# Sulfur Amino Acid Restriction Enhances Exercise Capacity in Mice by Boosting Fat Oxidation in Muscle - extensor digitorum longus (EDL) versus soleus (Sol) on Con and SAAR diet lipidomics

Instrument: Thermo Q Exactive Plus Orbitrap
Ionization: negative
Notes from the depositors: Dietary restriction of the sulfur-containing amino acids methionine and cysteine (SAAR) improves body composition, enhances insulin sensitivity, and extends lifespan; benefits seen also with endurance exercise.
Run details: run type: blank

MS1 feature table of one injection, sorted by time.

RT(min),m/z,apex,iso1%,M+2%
6.31,577.324,1.6e4,-,-
6.31,463.257,1.5e4,-,-
6.34,577.288,2.5e4,-,-
6.34,329.176,2.4e4,-,-
6.34,499.256,2.1e4,-,-
6.34,233.088,1.6e4,-,-
6.34,395.208,1.5e4,-,-
6.34,248.080,1.4e4,-,-
6.34,643.335,1.2e4,-,-
6.36,531.282,5.1e4,35,-
6.36,517.302,4.2e4,32,-
6.36,565.287,2.8e4,-,-
6.36,507.245,2.1e4,-,-
6.36,298.823,1.4e4,-,-
6.36,599.308,1.4e4,-,-
6.36,208.098,1.3e4,-,-
6.39,359.878,2.9e4,-,-
6.39,603.303,2.7e4,-,-
6.39,557.298,2.3e4,-,-
6.39,547.312,1.8e4,-,-
6.41,235.098,4.9e4,-,-
6.41,559.313,3.0e4,-,-
6.41,513.271,2.6e4,-,-
6.41,631.335,2.4e4,-,-
6.41,335.797,2.2e4,-,-
6.41,617.319,2.0e4,-,-
6.41,621.314,1.7e4,-,-
6.41,518.270,1.7e4,-,-
6.41,603.340,1.6e4,-,-
6.41,449.241,1.2e4,-,-
6.43,553.876,5.4e4,-,-
6.43,573.293,3.0e4,-,-
6.43,551.270,3.0e4,-,-
6.43,543.281,2.4e4,-,-
6.43,464.178,2.2e4,-,-
6.43,333.800,2.1e4,-,-
6.43,469.245,2.1e4,-,-
6.43,208.062,1.3e4,-,-
6.46,255.953,2.0e4,-,-
6.46,437.159,1.9e4,-,-
